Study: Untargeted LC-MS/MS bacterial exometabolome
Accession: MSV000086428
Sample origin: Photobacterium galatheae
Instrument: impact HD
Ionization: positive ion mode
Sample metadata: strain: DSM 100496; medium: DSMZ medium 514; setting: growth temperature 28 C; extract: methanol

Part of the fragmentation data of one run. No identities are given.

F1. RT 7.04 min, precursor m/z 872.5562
[100.0674,2]
[102.0839,2]
[791.4965,90]
[792.4995,42]
[793.5031,11]
[816.4876,2]
[872.5563,100]

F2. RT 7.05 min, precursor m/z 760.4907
[167.9485,9]
[185.9606,6]
[299.1799,2]
[327.2122,4]
[413.1969,7]
[414.2031,2]
[415.2155,2]
[441.2311,6]
[478.2249,8]
[479.2275,1]
[480.2381,2]
[506.2593,6]
[718.4513,2]
[760.4910,100]

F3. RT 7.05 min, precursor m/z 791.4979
[661.3566,1]
[735.4330,5]
[736.4362,2]
[791.4977,100]

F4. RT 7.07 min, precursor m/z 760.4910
[167.9482,9]
[185.9613,7]
[299.1766,3]
[327.2111,4]
[413.1973,6]
[414.2011,2]
[415.2125,2]
[441.2290,5]
[463.2141,2]
[478.2241,7]
[480.2376,2]
[506.2549,5]
[717.4512,2]
[760.4918,100]

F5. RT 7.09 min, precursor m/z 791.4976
[661.3569,1]
[735.4332,4]
[736.4371,2]
[791.4976,100]

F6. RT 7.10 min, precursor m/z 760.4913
[167.9487,10]
[185.9620,6]
[299.1783,2]
[327.2118,4]
[413.1991,4]
[415.2110,2]
[441.2304,5]
[456.2420,2]
[478.2246,6]
[479.2313,2]
[506.2570,5]
[717.4447,2]
[719.4622,2]
[760.4914,100]

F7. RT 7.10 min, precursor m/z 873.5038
[734.4752,2]
[760.4883,4]
[791.4971,100]
[792.5011,46]
[793.5027,14]

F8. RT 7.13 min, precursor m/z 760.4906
[167.9470,9]
[185.9600,9]
[299.1799,3]
[327.2135,6]
[328.2155,2]
[413.1970,6]
[435.1820,1]
[441.2286,7]
[478.2257,8]
[480.2422,2]
[506.2584,6]
[717.4514,2]
[719.4672,2]
[760.4893,100]

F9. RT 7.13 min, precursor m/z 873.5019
[734.4720,5]
[735.4761,2]
[736.4823,2]
[760.4874,6]
[761.4960,3]
[762.5057,2]
[791.4961,100]
[792.5004,43]
[793.5013,9]
[794.5043,3]

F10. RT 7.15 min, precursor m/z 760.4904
[124.8977,2]
[167.9479,11]
[185.9614,9]
[299.1792,2]
[301.1964,2]
[327.2121,6]
[413.2004,5]
[415.2152,2]
[441.2323,5]
[478.2238,6]
[479.2235,2]
[506.2591,5]
[717.4473,2]
[760.4896,100]

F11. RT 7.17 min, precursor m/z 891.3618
[163.9753,1]
[184.8584,1]
[279.1056,1]
[415.1332,3]
[416.1406,1]
[499.2086,1]
[519.2622,1]
[712.4907,1]
[748.4879,1]
[762.5312,1]
[887.5790,3]
[888.5792,3]
[889.5880,1]
[891.3620,100]

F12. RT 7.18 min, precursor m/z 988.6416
[760.4916,1]
[762.5060,1]
[763.5079,1]
[791.4999,1]
[932.5770,1]
[986.6253,27]
[988.6420,100]

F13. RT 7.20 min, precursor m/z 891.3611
[184.8571,2]
[229.1223,3]
[253.0801,2]
[366.8070,2]
[416.1321,2]
[712.4838,6]
[748.4866,4]
[760.4911,6]
[763.5010,2]
[825.0864,2]
[845.4146,3]
[887.5739,4]
[889.4569,4]
[891.3606,100]

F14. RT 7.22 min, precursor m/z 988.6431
[760.4921,2]
[761.4836,1]
[762.4982,1]
[763.5111,1]
[905.5720,1]
[930.5605,1]
[932.5819,1]
[986.6261,40]
[988.6422,100]

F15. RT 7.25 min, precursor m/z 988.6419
[327.1318,1]
[329.1425,1]
[760.4904,4]
[761.4932,2]
[762.4998,3]
[763.5207,1]
[764.5164,1]
[905.5593,2]
[907.5836,2]
[908.5867,1]
[919.5783,1]
[932.6008,2]
[986.6245,37]
[988.6423,100]

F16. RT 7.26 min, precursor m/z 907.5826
[124.0503,1]
[247.1450,2]
[738.4999,1]
[740.5280,1]
[760.4880,3]
[761.5065,1]
[762.5107,2]
[763.5069,2]
[764.5182,1]
[765.5124,1]
[851.5129,1]
[852.5202,2]
[905.5679,29]
[907.5844,100]

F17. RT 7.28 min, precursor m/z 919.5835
[163.9759,1]
[337.0922,1]
[695.4626,1]
[738.5054,3]
[739.5085,1]
[740.5195,2]
[741.5212,1]
[760.4947,2]
[762.5024,1]
[863.5167,1]
[864.5237,1]
[919.5821,100]

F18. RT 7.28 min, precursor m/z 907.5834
[124.0490,1]
[163.9772,1]
[247.1435,1]
[587.5434,1]
[738.5071,1]
[740.5262,1]
[760.4850,2]
[761.4959,1]
[762.5033,3]
[763.5052,2]
[764.5123,1]
[851.5131,2]
[905.5653,27]
[907.5828,100]

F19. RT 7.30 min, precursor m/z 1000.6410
[337.0901,9]
[338.0929,1]
[685.4265,2]
[686.4531,1]
[760.4801,2]
[761.4934,1]
[762.5052,2]
[763.5126,1]
[820.4573,1]
[860.4240,1]
[919.5866,5]
[920.5822,4]
[921.5933,1]
[1000.6426,100]

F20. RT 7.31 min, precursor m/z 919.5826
[163.9744,1]
[695.4645,1]
[738.5062,1]
[740.5220,1]
[863.5159,2]
[864.5143,1]
[919.5826,100]

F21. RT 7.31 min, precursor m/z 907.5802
[247.1448,1]
[587.5534,2]
[685.4411,1]
[740.5178,1]
[760.4872,3]
[761.4860,1]
[762.5043,3]
[763.5007,1]
[764.4974,1]
[849.5005,1]
[851.5228,1]
[852.5203,1]
[905.5648,13]
[907.5822,100]

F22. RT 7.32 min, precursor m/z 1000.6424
[337.0909,13]
[338.0963,3]
[453.2429,1]
[685.4424,1]
[760.4894,5]
[761.4910,1]
[762.4996,1]
[919.5808,15]
[920.5887,7]
[921.5812,3]
[922.6038,1]
[944.5804,1]
[946.5948,1]
[1000.6439,100]

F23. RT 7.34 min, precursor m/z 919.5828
[738.5061,1]
[863.5195,2]
[864.5193,1]
[919.5829,100]

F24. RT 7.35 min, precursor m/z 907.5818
[124.0484,3]
[163.9750,3]
[247.1451,6]
[685.4392,2]
[739.5050,1]
[760.4915,6]
[761.4985,2]
[762.4991,6]
[763.5110,4]
[764.5186,4]
[851.5293,2]
[852.5164,2]
[905.5660,19]
[907.5822,100]

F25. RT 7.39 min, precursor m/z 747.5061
[88.0645,1]
[197.0506,1]
[409.2088,1]
[574.5132,1]
[603.5353,1]
[604.5488,1]
[685.4365,1]
[686.4442,1]
[689.4297,1]
[691.4385,3]
[691.5054,2]
[744.5503,1]
[745.4919,30]
[747.5059,100]

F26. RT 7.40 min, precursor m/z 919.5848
[863.5191,2]
[864.5234,1]
[919.5844,100]

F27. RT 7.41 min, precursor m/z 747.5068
[279.1386,1]
[519.2481,1]
[575.5153,1]
[603.5336,2]
[604.5403,1]
[611.4922,1]
[685.4493,1]
[691.4513,3]
[692.4432,2]
[693.4495,1]
[694.4568,1]
[744.5331,1]
[745.4901,22]
[747.5070,100]

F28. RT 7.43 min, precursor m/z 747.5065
[587.5457,1]
[603.5282,1]
[685.4431,1]
[686.4420,1]
[689.4357,1]
[690.4129,1]
[691.4449,3]
[691.5135,1]
[692.4468,2]
[693.4570,1]
[744.5840,1]
[745.4897,19]
[745.6052,1]
[747.5070,100]

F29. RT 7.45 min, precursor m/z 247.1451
[80.8979,6]
[82.8961,5]
[104.9496,9]
[107.0180,7]
[124.0479,100]
[125.0529,8]
[148.0536,16]
[162.8706,6]
[165.0830,11]
[166.9774,11]
[184.8595,8]
[189.0844,6]

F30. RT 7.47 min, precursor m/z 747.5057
[123.0026,1]
[186.9659,1]
[279.1353,1]
[603.5410,1]
[685.4386,1]
[686.4456,1]
[687.4470,1]
[691.4417,3]
[691.5029,1]
[692.4370,1]
[693.4479,1]
[694.4549,1]
[745.4927,16]
[747.5060,100]

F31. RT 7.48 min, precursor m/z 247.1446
[83.0120,10]
[104.9493,8]
[107.0172,10]
[124.0481,100]
[125.0498,10]
[148.0536,31]
[165.0822,11]
[166.9734,14]
[184.8613,8]
[189.0859,5]

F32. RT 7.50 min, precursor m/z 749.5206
[691.4354,3]
[691.5181,2]
[693.4594,3]
[746.4941,4]
[747.5060,66]
[749.5193,100]

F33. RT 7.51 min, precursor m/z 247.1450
[80.8985,4]
[82.8954,6]
[104.9478,7]
[107.0172,11]
[124.0475,100]
[148.0528,30]
[165.0803,9]
[184.8613,10]

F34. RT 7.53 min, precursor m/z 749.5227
[88.0675,1]
[163.9740,1]
[186.9657,1]
[519.2543,1]
[587.5555,1]
[673.5020,1]
[685.4401,2]
[691.4439,2]
[691.5116,2]
[693.4559,2]
[694.4604,2]
[746.5036,1]
[747.5075,39]
[749.5230,100]

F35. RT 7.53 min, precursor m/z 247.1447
[83.0115,5]
[104.9473,10]
[124.0472,100]
[148.0516,25]
[165.0824,10]
[166.9793,6]
[184.8606,8]

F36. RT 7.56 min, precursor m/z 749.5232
[88.0652,2]
[184.8633,2]
[307.1442,1]
[519.2584,2]
[587.5511,3]
[611.5047,1]
[673.5019,2]
[685.4319,2]
[691.4358,1]
[691.5102,3]
[693.4589,3]
[746.4944,1]
[747.5075,35]
[749.5234,100]

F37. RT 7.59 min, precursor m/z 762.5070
[102.0855,6]
[167.9491,13]
[185.9631,6]
[327.2148,7]
[413.1964,4]
[441.2318,8]
[478.2219,5]
[506.2635,5]
[589.4801,19]
[590.4783,7]
[685.4398,17]
[759.5077,52]
[760.4957,100]
[762.5095,94]

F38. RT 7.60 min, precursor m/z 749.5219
[88.0641,3]
[437.1882,2]
[587.5428,5]
[612.5081,3]
[673.5033,2]
[685.4416,4]
[686.4393,2]
[691.4371,2]
[691.5296,3]
[693.4503,4]
[694.4594,3]
[746.5030,2]
[747.5098,22]
[749.5237,100]

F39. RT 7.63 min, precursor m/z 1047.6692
[991.5937,2]
[1047.6663,100]

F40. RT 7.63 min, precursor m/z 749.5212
[88.0660,8]
[163.9759,10]
[184.8599,6]
[437.1842,4]
[480.2453,5]
[519.2585,6]
[587.5488,5]
[609.3776,5]
[673.4999,8]
[685.4379,13]
[691.5129,13]
[746.5540,4]
[747.5061,20]
[749.5195,100]

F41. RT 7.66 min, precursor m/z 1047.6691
[385.1680,1]
[387.1809,1]
[483.0233,1]
[762.5111,1]
[991.6071,2]
[992.6072,1]
[1047.6713,100]

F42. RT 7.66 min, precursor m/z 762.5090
[102.0844,6]
[167.9486,10]
[185.9611,8]
[327.2122,9]
[413.2005,6]
[441.2268,11]
[478.2253,6]
[589.4775,12]
[590.4894,6]
[685.4398,19]
[705.4573,4]
[759.5088,19]
[760.4919,99]
[762.5140,100]

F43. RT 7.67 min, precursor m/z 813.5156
[181.0538,6]
[197.0535,6]
[307.1322,5]
[327.2129,7]
[531.2557,17]
[532.2449,7]
[559.2859,8]
[647.3696,9]
[648.3755,8]
[734.4684,7]
[735.4792,6]
[760.4901,7]
[811.7302,6]
[813.5164,100]

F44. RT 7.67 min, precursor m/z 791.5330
[123.0042,7]
[130.1192,12]
[198.9472,15]
[268.9753,7]
[532.2623,5]
[615.4965,100]
[616.5015,28]
[617.5066,12]
[728.6143,5]
[734.4678,6]
[787.4965,7]
[788.5074,56]
[789.5109,20]
[791.5308,50]

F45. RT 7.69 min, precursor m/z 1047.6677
[951.1158,1]
[991.6046,1]
[992.5919,1]
[1047.6672,100]

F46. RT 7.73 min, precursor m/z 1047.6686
[237.0885,1]
[363.1194,1]
[385.1695,1]
[991.6127,2]
[992.6089,1]
[1047.6660,100]

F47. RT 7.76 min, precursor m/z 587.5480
[104.9482,1]
[123.0014,1]
[176.0350,1]
[184.8557,1]
[193.0554,1]
[196.9684,1]
[519.2585,3]
[520.2557,1]
[565.9183,1]
[579.9181,1]
[585.4138,1]
[585.4737,1]
[585.5273,1]
[587.5472,100]

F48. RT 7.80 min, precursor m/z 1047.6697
[991.6033,2]
[992.5927,1]
[1047.6687,100]

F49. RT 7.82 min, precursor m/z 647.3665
[104.9476,3]
[137.0186,1]
[176.0338,3]
[181.0547,3]
[184.8580,3]
[186.9652,2]
[293.1218,2]
[329.1438,2]
[337.0883,3]
[587.5403,2]
[608.4204,18]
[609.4230,4]
[645.5465,3]
[647.3673,100]

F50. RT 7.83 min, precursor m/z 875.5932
[217.0408,1]
[217.0815,4]
[309.1187,1]
[335.2126,1]
[373.1936,1]
[431.0304,1]
[685.4480,1]
[761.4767,1]
[762.4960,2]
[791.4858,4]
[819.5306,1]
[873.5759,20]
[875.5933,100]

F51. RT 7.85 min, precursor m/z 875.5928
[186.9691,1]
[193.0588,1]
[215.1013,3]
[217.0827,3]
[228.9581,1]
[490.9984,2]
[734.4736,2]
[736.4897,1]
[762.5087,3]
[791.4847,2]
[819.5432,3]
[873.5847,13]
[873.7354,2]
[875.5938,100]

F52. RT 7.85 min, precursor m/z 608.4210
[104.9489,2]
[176.0358,2]
[179.0818,1]
[181.0532,2]
[184.8587,4]
[195.0738,2]
[294.1264,1]
[301.1970,2]
[310.2998,1]
[605.4120,2]
[606.3120,1]
[606.4261,2]
[606.6909,2]
[608.4202,100]

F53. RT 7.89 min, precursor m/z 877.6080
[184.8605,2]
[217.0541,1]
[217.0813,12]
[685.4487,1]
[686.4434,2]
[760.4891,2]
[762.5095,1]
[821.5430,2]
[874.5826,4]
[875.5941,63]
[877.6087,100]

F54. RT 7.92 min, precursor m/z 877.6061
[104.9503,2]
[184.8604,2]
[186.9660,2]
[215.0996,2]
[217.0387,2]
[217.0799,8]
[279.1504,2]
[435.2747,1]
[685.4417,5]
[821.5271,2]
[822.5508,1]
[874.5805,4]
[875.5950,44]
[877.6085,100]

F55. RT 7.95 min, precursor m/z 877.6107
[209.9157,1]
[217.0797,9]
[685.4355,2]
[762.5190,2]
[791.4982,2]
[792.4912,2]
[874.5837,3]
[875.5933,40]
[877.6059,100]

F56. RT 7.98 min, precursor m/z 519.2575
[104.9481,2]
[123.0792,2]
[175.0025,2]
[179.0363,2]
[181.0564,2]
[184.8575,2]
[186.9661,4]
[209.0543,2]
[437.2121,2]
[517.3106,2]
[517.3728,4]
[517.4183,2]
[517.4576,2]
[519.2558,100]

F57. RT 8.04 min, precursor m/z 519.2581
[123.0026,1]
[132.9477,1]
[159.0068,2]
[176.0353,1]
[181.0553,2]
[186.9623,2]
[223.0722,2]
[321.1188,2]
[437.1885,2]
[444.3762,2]
[517.3132,2]
[517.3613,3]
[517.4241,1]
[519.2584,100]

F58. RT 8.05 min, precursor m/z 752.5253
[120.9248,19]
[177.9946,16]
[575.5019,70]
[576.5016,30]
[597.4862,100]
[598.4886,41]
[685.4423,36]
[686.4503,11]
[691.5187,16]
[695.4684,75]
[696.4689,40]
[697.4783,16]
[749.4934,13]
[752.5226,32]

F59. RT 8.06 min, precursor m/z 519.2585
[104.9506,3]
[123.0764,2]
[179.0378,2]
[179.0739,2]
[184.8585,3]
[186.9655,2]
[205.0508,1]
[251.0631,2]
[251.1043,1]
[293.1188,1]
[461.2031,1]
[517.3794,6]
[517.4639,3]
[519.2587,100]

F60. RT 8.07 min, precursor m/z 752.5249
[88.0643,13]
[120.9258,46]
[177.9939,13]
[575.5031,94]
[576.5067,37]
[597.4836,100]
[598.4880,42]
[685.4361,32]
[686.4445,12]
[695.4675,100]
[696.4695,42]
[697.4724,11]
[749.5015,12]
[752.5212,39]

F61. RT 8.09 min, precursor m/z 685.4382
[519.2615,1]
[685.4382,100]

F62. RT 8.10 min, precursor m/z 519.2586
[104.9491,4]
[123.0011,2]
[123.0772,2]
[184.8576,2]
[186.9648,3]
[189.0211,2]
[235.1044,2]
[353.1437,2]
[405.2317,2]
[444.3695,2]
[517.2805,2]
[517.3629,3]
[517.4547,3]
[519.2560,100]

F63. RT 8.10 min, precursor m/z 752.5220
[120.9250,46]
[177.9935,29]
[459.2429,12]
[575.5028,100]
[576.5056,31]
[597.4836,92]
[598.4878,33]
[599.4898,9]
[685.4347,25]
[695.4648,99]
[696.4697,51]
[697.4801,10]
[749.4911,10]
[752.5247,44]

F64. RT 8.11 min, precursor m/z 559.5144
[123.0017,5]
[123.0781,7]
[124.0040,4]
[177.0600,3]
[184.8592,5]
[209.0582,3]
[235.1085,3]
[315.1789,4]
[323.1396,3]
[486.4340,4]
[497.3082,3]
[557.4346,6]
[557.4889,8]
[559.5164,100]

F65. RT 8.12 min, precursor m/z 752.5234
[88.0651,14]
[120.9252,20]
[177.9927,21]
[413.1936,13]
[459.2396,10]
[575.4984,83]
[576.5018,30]
[597.4827,100]
[598.4862,48]
[685.4351,17]
[686.4363,11]
[695.4623,81]
[696.4653,52]
[752.5192,30]

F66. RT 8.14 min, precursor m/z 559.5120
[104.9463,3]
[123.0017,6]
[174.9975,2]
[237.0964,2]
[255.0707,2]
[267.0916,2]
[486.4234,2]
[519.2664,5]
[520.2666,3]
[557.2877,3]
[557.3562,2]
[557.4388,3]
[557.4915,5]
[559.5165,100]

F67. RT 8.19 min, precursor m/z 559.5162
[104.9494,6]
[118.9680,3]
[123.0782,4]
[144.9884,3]
[181.0523,4]
[184.8621,3]
[217.0185,3]
[307.1456,3]
[486.4248,4]
[519.2564,4]
[557.3679,3]
[557.4843,4]
[557.5239,4]
[559.5139,100]

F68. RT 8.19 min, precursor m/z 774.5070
[181.9640,39]
[186.9651,7]
[413.1992,6]
[435.1783,10]
[441.2305,5]
[492.2405,6]
[686.4487,5]
[711.6523,6]
[713.4109,5]
[717.4467,16]
[718.4834,11]
[771.6516,6]
[772.4866,5]
[774.5074,100]

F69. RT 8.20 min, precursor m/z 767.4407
[102.0840,23]
[163.9736,5]
[194.9745,4]
[244.9292,3]
[268.9768,4]
[519.2621,5]
[604.5341,3]
[625.5127,4]
[685.4374,100]
[686.4413,54]
[687.4421,13]
[764.5193,8]
[765.4253,5]
[765.5371,6]

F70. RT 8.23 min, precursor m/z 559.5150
[104.9492,4]
[176.0335,4]
[185.0288,3]
[186.9660,3]
[261.0837,4]
[309.1494,3]
[313.1495,4]
[475.2652,3]
[486.4257,7]
[519.2596,10]
[520.2663,3]
[557.4326,7]
[557.4963,6]
[559.5166,100]

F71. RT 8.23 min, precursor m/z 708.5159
[175.0027,6]
[439.1974,9]
[495.2619,53]
[496.2629,25]
[549.4783,7]
[551.3265,100]
[552.3315,35]
[553.3322,9]
[607.3920,67]
[608.3948,36]
[663.4569,81]
[664.4583,38]
[665.4521,6]
[705.4243,7]

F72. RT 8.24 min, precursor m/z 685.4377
[685.4380,100]

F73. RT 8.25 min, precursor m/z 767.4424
[102.0840,8]
[685.4376,100]
[686.4416,41]
[687.4445,12]

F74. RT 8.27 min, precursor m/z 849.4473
[104.9492,4]
[186.9660,4]
[685.4382,100]
[686.4409,40]
[687.4478,12]

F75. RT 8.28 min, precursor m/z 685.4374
[685.4372,100]

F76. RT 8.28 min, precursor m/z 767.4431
[102.0835,7]
[685.4374,100]
[686.4402,45]
[687.4454,11]

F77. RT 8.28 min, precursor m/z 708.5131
[439.1956,13]
[440.2059,4]
[495.2602,67]
[496.2637,24]
[497.2629,4]
[551.3243,100]
[552.3287,51]
[553.3309,7]
[607.3912,90]
[608.3938,45]
[609.4038,13]
[663.4553,65]
[664.4604,37]
[665.4637,8]

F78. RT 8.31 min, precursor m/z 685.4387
[685.4389,100]

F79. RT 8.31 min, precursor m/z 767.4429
[102.0842,8]
[685.4388,100]
[686.4427,46]
[687.4465,10]

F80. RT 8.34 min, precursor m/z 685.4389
[685.4391,100]

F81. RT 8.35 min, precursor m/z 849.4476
[104.9491,5]
[186.9672,3]
[685.4382,100]
[686.4421,46]
[687.4469,11]

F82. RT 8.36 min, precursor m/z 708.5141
[439.1959,12]
[495.2619,67]
[496.2651,15]
[497.2647,5]
[551.3281,89]
[552.3324,34]
[553.3344,5]
[607.3920,100]
[608.3929,48]
[609.4001,11]
[663.4570,73]
[664.4592,39]
[665.4609,11]
[708.5194,6]

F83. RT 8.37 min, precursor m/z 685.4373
[685.4370,100]

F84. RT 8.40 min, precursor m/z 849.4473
[104.9491,6]
[186.9660,3]
[685.4370,100]
[686.4417,45]
[687.4449,12]

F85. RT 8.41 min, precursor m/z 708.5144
[163.9749,3]
[439.1941,11]
[495.2617,77]
[496.2632,18]
[497.2787,4]
[551.3253,100]
[552.3306,26]
[553.3301,5]
[607.3917,94]
[608.3929,36]
[609.3929,11]
[663.4568,61]
[664.4598,36]
[665.4600,7]

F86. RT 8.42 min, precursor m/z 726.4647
[685.4378,100]
[686.4412,48]
[687.4449,11]

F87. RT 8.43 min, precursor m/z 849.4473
[104.9490,4]
[186.9658,5]
[685.4380,100]
[686.4407,48]
[687.4432,11]

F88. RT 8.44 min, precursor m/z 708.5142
[439.1948,20]
[495.2618,69]
[496.2657,28]
[497.2705,6]
[549.4876,3]
[551.3253,95]
[552.3309,33]
[553.3265,5]
[607.3914,100]
[608.3932,49]
[609.3940,12]
[663.4553,85]
[664.4593,38]
[665.4591,10]

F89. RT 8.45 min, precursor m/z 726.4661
[685.4379,100]
[686.4413,49]
[687.4449,11]

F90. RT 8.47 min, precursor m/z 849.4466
[104.9488,4]
[186.9659,4]
[685.4367,100]
[686.4405,46]
[687.4459,11]

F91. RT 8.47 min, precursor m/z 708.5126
[439.1948,18]
[495.2603,63]
[496.2619,21]
[497.2662,5]
[551.3244,90]
[552.3283,35]
[553.3315,7]
[607.3907,100]
[608.3936,41]
[609.3956,7]
[663.4537,64]
[664.4578,31]
[665.4633,11]
[708.5058,4]
